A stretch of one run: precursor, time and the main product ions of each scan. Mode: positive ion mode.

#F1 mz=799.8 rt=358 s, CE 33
519.6=64
520.5=100
521.5=18

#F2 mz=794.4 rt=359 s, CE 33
333.4=3
335.5=7
337.5=3
503.5=2
521.5=2
539.7=2
595.6=14
596.7=9
613.7=100
614.7=57
757.6=7
758.6=2

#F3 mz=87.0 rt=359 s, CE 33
68.9=1
86.9=100

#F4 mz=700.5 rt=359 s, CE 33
429.3=3
681.1=2
683.5=100

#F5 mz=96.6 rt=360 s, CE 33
95.9=100
97.0=18

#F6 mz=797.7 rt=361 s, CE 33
519.6=100
520.5=23

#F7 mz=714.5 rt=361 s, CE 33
533.9=3
534.6=17
552.3=3
696.6=100

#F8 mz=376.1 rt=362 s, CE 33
341.4=3
359.2=100

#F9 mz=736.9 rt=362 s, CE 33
320.5=4
449.4=5
464.4=3
482.4=100
483.5=21
492.6=7
510.4=12
511.6=3
556.6=28
557.7=5
574.7=22
575.8=5
718.7=26
719.7=11

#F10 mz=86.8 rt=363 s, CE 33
54.9=1
69.1=1
86.8=100

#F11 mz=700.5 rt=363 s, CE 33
683.4=100

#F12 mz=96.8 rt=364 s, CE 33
95.9=100
96.9=17

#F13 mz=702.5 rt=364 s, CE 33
683.0=3
683.9=35
684.5=100

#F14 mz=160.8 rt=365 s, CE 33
71.9=8
88.9=3
106.8=6
117.1=3
126.1=4
127.9=28
128.9=100
130.0=5
132.0=3
133.1=4
142.0=9
143.0=38
144.1=31
161.1=10

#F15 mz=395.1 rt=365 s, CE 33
152.9=100
264.4=9
265.0=20

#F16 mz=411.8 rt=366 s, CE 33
301.4=100
313.1=12
343.2=36
344.2=20
355.0=16
366.2=13
378.7=12
379.4=18
383.0=25
392.5=31
393.6=64
394.5=44
395.3=27
397.4=14

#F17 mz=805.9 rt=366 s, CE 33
497.7=13
520.5=17
521.5=23
523.1=17
523.7=38
524.6=17
526.7=13
548.3=13
605.7=22
730.5=12
736.7=100
758.7=25
759.5=12
768.4=16

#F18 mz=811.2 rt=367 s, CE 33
416.8=8
417.4=100

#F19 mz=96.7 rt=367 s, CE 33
95.9=100
96.9=21

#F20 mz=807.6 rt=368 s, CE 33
404.5=22
413.3=93
417.3=100
505.8=15
521.7=52
522.6=31
523.6=19
526.8=16
535.6=18
536.8=19
661.4=20
662.7=43
789.5=34
790.4=31

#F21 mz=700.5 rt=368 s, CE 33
429.4=3
683.4=100

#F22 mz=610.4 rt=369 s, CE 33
267.0=14
285.0=10
313.3=44
314.4=12
335.3=23
336.4=13
337.3=14
355.1=100
573.6=17
574.6=19
575.6=18
591.6=37
592.5=42
593.6=9

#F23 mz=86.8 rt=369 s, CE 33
85.9=8
86.9=100

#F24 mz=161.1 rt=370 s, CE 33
127.8=8
128.9=100
142.0=2
143.0=8
144.1=10
160.9=3

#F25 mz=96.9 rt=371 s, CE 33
95.0=2
96.9=100

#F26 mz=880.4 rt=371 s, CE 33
287.1=23
577.6=45
578.8=31
579.7=100
580.8=19
601.6=33
602.5=43
603.7=20
605.7=43
607.7=59
833.5=16
843.7=16
861.5=48
862.5=16

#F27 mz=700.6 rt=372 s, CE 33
682.8=10
683.4=100

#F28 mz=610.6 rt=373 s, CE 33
263.3=5
313.4=100
314.4=5
331.2=4
335.3=3
336.3=6
337.4=55
355.2=10
356.2=3
574.5=12
575.6=69
592.0=7
592.8=22
593.7=19

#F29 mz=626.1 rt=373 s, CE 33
227.2=3
229.2=3
313.4=29
314.4=9
333.3=6
351.4=36
352.5=10
467.4=6
572.6=4
589.7=100
590.6=69
606.7=7
607.5=33
608.4=24

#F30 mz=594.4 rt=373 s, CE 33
280.4=2
397.5=100

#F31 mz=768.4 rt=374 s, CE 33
309.3=4
311.4=3
335.5=6
337.5=7
489.5=2
495.7=2
571.7=29
589.7=100
733.7=5
751.5=3

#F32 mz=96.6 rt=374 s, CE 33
94.9=3
96.9=100

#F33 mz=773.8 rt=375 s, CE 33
493.4=100
494.4=20
495.5=40
496.5=10
519.5=38
520.5=9
521.5=39
522.5=10

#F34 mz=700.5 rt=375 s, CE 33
429.4=3
681.1=4
682.8=18
683.4=100

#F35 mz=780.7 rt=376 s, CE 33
481.5=28
482.5=23
500.7=67
502.6=100
506.6=21
507.7=39
518.5=48
519.5=19
520.5=56
521.3=24
591.9=30
597.8=32
743.6=25
747.3=24

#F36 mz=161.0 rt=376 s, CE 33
127.9=4
128.9=100
142.9=7
144.0=5
161.1=2

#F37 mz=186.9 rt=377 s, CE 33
82.0=3
88.0=5
123.0=3
141.1=3
151.1=5
153.9=13
155.0=39
159.0=3
168.0=17
169.0=100
170.0=19
171.8=3
173.0=3
186.7=5

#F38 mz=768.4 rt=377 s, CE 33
311.4=10
335.3=17
571.6=28
577.7=3
578.6=3
589.6=100
733.7=4
751.4=3

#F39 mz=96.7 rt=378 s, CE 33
95.9=100
96.9=53

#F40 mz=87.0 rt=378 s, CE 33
69.0=1
69.9=1
86.8=100

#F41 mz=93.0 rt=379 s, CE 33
60.8=3
79.0=1
81.0=1
93.1=100

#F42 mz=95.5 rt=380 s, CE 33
94.9=79
95.9=100

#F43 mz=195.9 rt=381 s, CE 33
163.3=12
163.9=100
178.1=2
181.7=5

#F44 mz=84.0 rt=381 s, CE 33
55.0=1
83.9=100

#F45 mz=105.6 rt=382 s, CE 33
59.9=4
72.8=3
75.0=1
76.9=1
87.0=3
87.9=9
88.9=5
93.0=1
106.0=100

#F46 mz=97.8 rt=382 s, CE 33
54.9=1
68.9=2
97.9=100

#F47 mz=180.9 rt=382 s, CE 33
132.0=4
132.9=61
133.9=100
135.0=19
148.0=4
149.0=25
160.8=3
162.0=7
163.0=42
164.1=2

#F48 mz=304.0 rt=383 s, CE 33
111.1=2
199.1=20
271.0=4
272.0=2
286.0=10
286.9=100

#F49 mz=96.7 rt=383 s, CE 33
68.9=1
96.9=100

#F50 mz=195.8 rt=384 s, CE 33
163.1=3
164.0=100
181.9=3

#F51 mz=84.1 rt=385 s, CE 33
83.9=100

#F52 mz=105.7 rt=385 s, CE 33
59.9=3
72.8=5
77.0=1
86.9=3
87.8=8
88.8=7
105.9=100

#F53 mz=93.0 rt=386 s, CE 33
60.9=4
61.9=1
74.9=1
80.7=2
92.9=100

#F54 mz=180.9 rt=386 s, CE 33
132.0=4
133.0=70
134.0=100
135.0=20
147.9=3
149.0=12
161.0=3
162.2=10
163.1=41
164.1=3

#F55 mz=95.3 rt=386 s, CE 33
94.0=100
95.0=91

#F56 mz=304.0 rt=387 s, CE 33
199.0=18
271.0=3
272.1=3
285.3=3
286.8=100

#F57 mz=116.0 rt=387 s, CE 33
69.8=3
83.1=4
83.9=100
87.0=3
88.0=3
96.9=12
97.9=4
115.9=89

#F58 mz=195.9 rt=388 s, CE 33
163.8=100
181.7=6

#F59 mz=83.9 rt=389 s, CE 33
83.8=100

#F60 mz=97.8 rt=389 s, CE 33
55.0=1
68.9=3
97.9=100

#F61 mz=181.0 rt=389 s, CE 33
132.0=4
133.0=64
134.1=100
135.1=19
148.8=12
160.9=3
162.1=7
163.1=36
164.1=4

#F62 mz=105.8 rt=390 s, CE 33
60.0=3
73.0=3
74.0=1
86.9=2
88.0=10
88.9=7
106.0=100

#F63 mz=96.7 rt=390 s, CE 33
55.0=1
96.9=100

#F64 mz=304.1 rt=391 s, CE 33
199.1=19
286.8=100

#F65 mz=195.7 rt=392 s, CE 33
163.8=100
181.7=5

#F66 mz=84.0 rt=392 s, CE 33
83.9=100

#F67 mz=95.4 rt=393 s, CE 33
67.0=100

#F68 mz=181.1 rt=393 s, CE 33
132.0=3
133.0=64
133.9=100
135.1=22
149.1=9
160.9=2
161.9=5
163.0=27
164.0=3

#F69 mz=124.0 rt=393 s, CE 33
56.7=2
68.0=11
78.9=2
81.0=2
95.0=5
106.5=22
107.1=96
123.8=100

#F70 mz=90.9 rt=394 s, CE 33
89.9=100
90.9=17

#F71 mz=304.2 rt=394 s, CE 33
199.2=15
285.3=2
286.8=100

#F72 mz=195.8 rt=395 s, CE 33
163.9=100
181.6=5

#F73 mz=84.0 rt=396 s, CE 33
83.1=3
83.9=100

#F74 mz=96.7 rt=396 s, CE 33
69.0=1
79.0=1
96.9=100

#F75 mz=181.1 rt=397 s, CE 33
131.9=4
132.9=61
134.0=100
134.9=24
149.0=14
162.0=5
163.0=34
163.9=4

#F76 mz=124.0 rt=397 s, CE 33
67.8=8
94.8=4
106.0=5
106.9=100
123.9=73

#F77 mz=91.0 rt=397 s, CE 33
62.0=2
91.0=100

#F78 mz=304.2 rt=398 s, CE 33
199.2=20
286.4=38
287.0=100

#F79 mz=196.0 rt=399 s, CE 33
163.9=100
181.7=5

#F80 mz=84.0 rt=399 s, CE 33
55.0=1
83.8=100

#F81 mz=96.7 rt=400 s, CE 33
55.0=1
69.0=2
96.9=100

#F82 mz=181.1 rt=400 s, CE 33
132.0=3
133.0=60
134.1=100
135.0=25
148.9=12
160.9=2
162.0=6
163.0=29
164.1=4

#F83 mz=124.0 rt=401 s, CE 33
56.9=3
68.0=11
78.9=2
94.9=5
106.9=100
123.9=99

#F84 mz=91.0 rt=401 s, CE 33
89.9=100
90.9=23

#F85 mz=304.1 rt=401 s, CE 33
111.1=2
199.1=26
285.6=6
286.4=37
287.0=100

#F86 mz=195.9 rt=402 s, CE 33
163.9=100
181.8=5

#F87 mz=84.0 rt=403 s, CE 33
83.8=100

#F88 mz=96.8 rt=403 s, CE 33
54.9=1
68.9=1
96.8=100

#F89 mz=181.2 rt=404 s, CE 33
132.1=3
133.0=54
134.0=100
135.0=29
136.0=2
148.9=16
161.9=5
163.0=21
164.1=4

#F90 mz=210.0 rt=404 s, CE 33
134.0=4
134.9=2
164.0=5
177.1=4
177.8=100
191.1=3
192.3=5
193.0=17
195.8=5

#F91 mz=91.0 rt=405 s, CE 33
61.9=2
73.0=3
90.8=100

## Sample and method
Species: Nicotiana tabacum
Sample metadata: method: LC-MS positive ion mode, Thermo LTQ; material: leaf; strain: White Burley
Dataset: M-CMV infected Nicotiana tabacum
